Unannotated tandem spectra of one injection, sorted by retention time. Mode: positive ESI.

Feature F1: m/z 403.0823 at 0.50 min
85.0283 | 8; 97.0284 | 6; 140.0679 | 6; 153.0160 | 8; 231.0469 | 5; 234.9894 | 7; 273.0577 | 85; 274.0614 | 8; 343.0612 | 5; 357.0267 | 5; 403.0838 | 100

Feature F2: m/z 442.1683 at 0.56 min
74.0967 | 5; 85.0284 | 4; 122.0713 | 33; 123.0791 | 13; 140.0682 | 100; 141.0715 | 6; 281.1061 | 29

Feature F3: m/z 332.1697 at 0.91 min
85.0285 | 7; 97.0283 | 3; 107.0490 | 6; 111.0440 | 22; 127.0391 | 3; 139.0389 | 21; 171.0652 | 100; 207.0649 | 3

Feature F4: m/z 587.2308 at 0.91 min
301.1251 | 100; 302.1286 | 13; 309.0938 | 20; 310.0973 | 3

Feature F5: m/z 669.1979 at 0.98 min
185.0419 | 6; 309.0937 | 100; 310.0975 | 16; 383.0949 | 49; 384.0959 | 5

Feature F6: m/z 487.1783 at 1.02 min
85.0287 | 2; 95.0104 | 3; 113.0206 | 3; 119.0958 | 1; 139.0361 | 2; 140.0684 | 13; 180.8744 | 1; 185.0424 | 8; 203.0519 | 2; 205.0475 | 10; 250.0806 | 16; 251.0856 | 2; 259.0787 | 3; 282.2162 | 2; 288.8235 | 2; 487.1790 | 100

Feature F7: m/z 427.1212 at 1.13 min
102.9451 | 4; 103.0444 | 4; 121.0646 | 5; 122.1263 | 5; 137.0597 | 53; 140.0682 | 59; 159.2076 | 4; 161.0597 | 17; 162.0677 | 4; 203.0711 | 8; 211.9576 | 4; 221.0802 | 8; 250.1843 | 4; 322.9046 | 4; 427.1204 | 100

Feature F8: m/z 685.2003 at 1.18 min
195.0329 | 3; 219.0171 | 17; 237.0281 | 11; 339.0753 | 100; 340.0792 | 14; 357.0853 | 45; 358.0889 | 7; 385.0812 | 52; 386.0844 | 9

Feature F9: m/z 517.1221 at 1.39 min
67.9455 | 4; 108.0113 | 4; 140.0683 | 9; 143.0014 | 6; 158.9968 | 5; 219.0176 | 26; 330.0558 | 4; 339.0760 | 42; 339.2573 | 5; 340.0723 | 5; 342.2354 | 5; 357.0859 | 19; 390.7465 | 5; 471.1173 | 100; 472.1207 | 19

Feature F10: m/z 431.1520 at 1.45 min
73.0408 | 2; 79.0180 | 2; 121.0645 | 2; 140.0681 | 20; 222.1114 | 2; 268.1193 | 2; 399.1263 | 66; 400.1291 | 11; 431.1525 | 100

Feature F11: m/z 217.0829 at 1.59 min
55.0192 | 4; 74.0247 | 4; 99.0441 | 5; 113.0597 | 5; 128.0620 | 4; 143.0856 | 3; 144.0807 | 100; 145.0843 | 11; 155.1063 | 4; 157.0649 | 4; 158.0725 | 4; 159.0805 | 3; 165.0909 | 7; 171.0798 | 7; 183.1015 | 23; 187.0755 | 5; 194.9435 | 3; 199.0740 | 7; 217.0843 | 32

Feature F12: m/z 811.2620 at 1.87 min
231.0262 | 6; 393.0792 | 14; 441.1731 | 100; 442.1766 | 20

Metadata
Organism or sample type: Mus musculus
Mass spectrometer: Q Exactive
Study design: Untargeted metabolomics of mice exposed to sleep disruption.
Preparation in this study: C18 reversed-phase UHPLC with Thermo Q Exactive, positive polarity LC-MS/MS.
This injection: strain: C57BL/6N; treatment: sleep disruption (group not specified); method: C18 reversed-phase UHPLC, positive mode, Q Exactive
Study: ONR MouseStudy
Tags: Sleep disruption
MassIVE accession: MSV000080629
